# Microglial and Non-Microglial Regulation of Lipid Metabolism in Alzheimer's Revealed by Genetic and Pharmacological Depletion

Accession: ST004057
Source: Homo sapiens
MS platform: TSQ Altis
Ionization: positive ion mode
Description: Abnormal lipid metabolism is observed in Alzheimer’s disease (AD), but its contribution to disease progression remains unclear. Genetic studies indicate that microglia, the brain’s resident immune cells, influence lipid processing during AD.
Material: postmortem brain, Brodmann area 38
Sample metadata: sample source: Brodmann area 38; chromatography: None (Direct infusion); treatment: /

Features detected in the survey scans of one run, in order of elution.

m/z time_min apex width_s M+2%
921.8 6.16 2.4e5 9 -
920.0 6.16 2.4e5 14 -
976.0 6.16 2.3e5 37 -
926.0 6.16 2.2e5 32 -
925.2 6.16 2.2e5 21 -
968.7 6.16 2.1e5 18 -
906.3 6.17 2.4e5 9 -
994.0 6.17 2.3e5 11 -
884.0 6.17 2.1e5 3 -
628.0 6.17 2.0e5 11 -
938.8 6.17 1.6e5 3 -
974.7 6.19 2.4e5 6 -
989.9 6.19 2.2e5 7 -
866.3 6.19 2.2e5 19 -
855.3 6.20 2.4e5 12 -
888.2 6.20 2.4e5 4 -
950.2 6.21 2.5e5 14 -
872.0 6.21 2.3e5 7 -
957.2 6.24 2.2e5 28 -
987.5 6.24 1.9e5 14 -
902.3 6.24 1.8e5 4 -
668.1 6.25 2.4e5 6 -
667.1 6.25 2.2e5 6 -
941.1 6.25 2.1e5 14 -
610.0 6.25 2.1e5 8 -
895.0 6.25 2.1e5 7 -
983.0 6.27 2.5e5 40 -
982.4 6.27 2.5e5 18 -
702.3 6.27 2.1e5 15 -
955.8 6.27 2.1e5 10 -
964.7 6.27 2.0e5 11 -
893.6 6.28 2.5e5 15 -
903.7 6.28 2.5e5 63 -
900.9 6.28 2.4e5 9 -
873.0 6.28 1.9e5 7 -
620.4 6.29 2.5e5 7 -
627.5 6.29 2.3e5 16 -
967.0 6.29 2.1e5 17 -
728.9 6.29 2.1e5 16 -
924.1 6.29 1.9e5 10 -
940.7 6.31 2.5e5 10 -
993.5 6.32 2.4e5 15 -
922.2 6.32 2.2e5 21 -
970.3 6.32 2.2e5 33 -
881.9 6.32 2.2e5 6 -
997.4 6.33 2.2e5 5 -
971.7 6.33 2.0e5 8 -
685.0 6.35 2.6e5 14 -
612.6 6.35 2.5e5 14 -
616.0 6.35 2.4e5 10 -
973.4 6.35 2.2e5 26 -
686.4 6.35 2.2e5 14 -
626.1 6.36 2.5e5 9 -
701.0 6.36 2.4e5 11 -
987.9 6.36 2.1e5 12 -
975.3 6.37 2.4e5 41 -
965.1 6.37 2.3e5 13 -
863.1 6.37 2.2e5 10 -
939.2 6.37 2.2e5 10 -
628.0 6.37 2.2e5 8 -
892.0 6.37 2.1e5 15 -
978.2 6.37 1.7e5 10 -
972.2 6.39 2.5e5 6 -
971.3 6.39 2.5e5 6 -
865.1 6.39 2.5e5 17 -
934.0 6.39 2.4e5 38 -
638.0 6.39 2.3e5 22 -
985.0 6.39 2.2e5 11 -
979.3 6.39 1.9e5 10 -
992.5 6.39 1.8e5 21 -
648.6 6.40 2.5e5 22 -
982.0 6.43 2.5e5 8 -
963.2 6.43 1.8e5 4 -
907.6 6.44 2.5e5 30 -
959.8 6.44 2.4e5 8 -
895.4 6.44 2.4e5 34 -
972.5 6.44 2.3e5 8 -
938.0 6.44 2.2e5 18 -
984.0 6.44 2.2e5 14 -
988.3 6.44 2.2e5 7 -
950.6 6.44 1.8e5 8 -
952.9 6.47 2.3e5 11 -
717.3 6.47 1.8e5 6 -
877.9 6.48 2.5e5 22 -
601.9 6.48 2.3e5 20 -
872.9 6.48 2.3e5 21 -
607.9 6.48 2.3e5 8 -
951.9 6.48 2.3e5 5 -
875.1 6.48 1.8e5 6 -
964.5 6.49 2.4e5 9 -
985.0 6.51 2.5e5 12 -
618.2 6.51 2.5e5 26 -
987.5 6.51 2.2e5 14 -
977.6 6.51 2.2e5 20 -
941.1 6.51 2.2e5 22 -
610.4 6.51 1.8e5 5 -
904.1 6.52 2.4e5 12 -
956.6 6.52 2.3e5 22 -
984.3 6.53 2.1e5 14 -
945.1 6.53 2.0e5 5 -
955.9 6.53 1.9e5 10 -
920.0 6.53 1.8e5 9 -
643.7 6.55 2.5e5 21 -
649.9 6.55 2.5e5 6 -
969.9 6.55 2.4e5 13 -
974.0 6.55 2.2e5 22 -
885.1 6.55 2.1e5 15 -
639.6 6.55 1.7e5 6 -
627.7 6.55 1.6e5 6 -
950.1 6.56 2.3e5 11 -
614.6 6.57 2.4e5 16 -
667.4 6.57 2.4e5 25 -
894.9 6.57 2.3e5 16 -
610.0 6.57 2.3e5 7 -
661.4 6.57 2.2e5 5 -
610.9 6.59 2.4e5 13 -
910.7 6.59 2.4e5 22 -
983.0 6.59 1.9e5 6 -
978.2 6.60 2.1e5 7 -
677.4 6.61 2.5e5 15 -
611.7 6.61 2.4e5 10 -
908.0 6.61 2.4e5 25 -
956.9 6.61 2.3e5 8 -
975.7 6.61 2.0e5 5 -
911.5 6.63 2.5e5 31 -
924.7 6.63 2.3e5 5 -
906.1 6.63 2.1e5 6 -
988.7 6.64 2.4e5 12 -
954.4 6.64 2.4e5 18 -
773.8 6.64 2.3e5 6 -
644.2 6.64 2.2e5 28 -
979.9 6.64 2.0e5 15 -
859.0 6.65 2.5e5 12 -
873.3 6.65 2.5e5 14 -
957.7 6.65 2.5e5 19 -
602.5 6.65 2.4e5 13 -
648.6 6.65 2.4e5 8 -
933.8 6.65 2.4e5 19 -
982.0 6.67 2.2e5 11 -
605.8 6.67 2.2e5 7 -
627.8 6.67 2.1e5 5 -
866.4 6.67 2.0e5 4 -
994.9 6.67 1.8e5 6 -
728.8 6.68 2.2e5 10 -
717.2 6.69 2.4e5 5 -
641.9 6.69 2.3e5 14 -
996.3 6.69 2.3e5 6 -
882.8 6.69 2.2e5 10 -
925.1 6.71 2.5e5 8 -
941.6 6.71 2.4e5 21 -
621.9 6.71 2.3e5 15 -
886.3 6.71 2.3e5 11 -
865.9 6.71 2.3e5 4 -
700.1 6.71 2.2e5 17 -
618.1 6.71 1.6e5 8 -
868.8 6.72 2.4e5 14 -
970.8 6.72 2.4e5 19 -
728.0 6.72 2.4e5 6 -
935.3 6.72 2.3e5 10 -
602.0 6.72 1.9e5 11 -
967.7 6.73 2.1e5 6 -
925.5 6.73 2.1e5 16 -
888.0 6.73 2.1e5 9 -
968.4 6.75 2.2e5 6 -
939.1 6.75 2.2e5 13 -
963.2 6.75 2.0e5 16 -
893.6 6.76 2.5e5 16 -
964.3 6.76 2.2e5 18 -
989.2 6.76 2.0e5 9 -
887.0 6.76 1.2e5 6 -
627.4 6.77 2.4e5 4 -
871.7 6.77 2.4e5 12 -
878.2 6.77 2.3e5 8 -
869.9 6.79 2.2e5 3 -
974.9 6.80 2.4e5 30 -
702.0 6.80 2.3e5 10 -
957.2 6.80 2.3e5 11 -
978.9 6.80 2.1e5 6 -
906.1 6.80 2.0e5 5 -
706.3 6.81 2.4e5 9 -
615.2 6.81 2.2e5 3 -
956.2 6.81 1.9e5 7 -
604.6 6.83 2.4e5 16 -
924.6 6.83 2.4e5 8 -
936.5 6.83 2.1e5 5 -
648.3 6.83 2.1e5 5 -
987.9 6.83 2.1e5 20 -
869.1 6.83 1.8e5 3 -
955.5 6.84 2.6e5 36 -
602.5 6.87 2.3e5 10 -
975.4 6.87 2.3e5 6 -
676.6 6.87 1.9e5 3 -
886.1 6.89 2.1e5 5 -
601.7 6.91 1.8e5 7 -
881.1 6.92 1.5e5 6 -
963.3 6.92 1.4e5 5 -
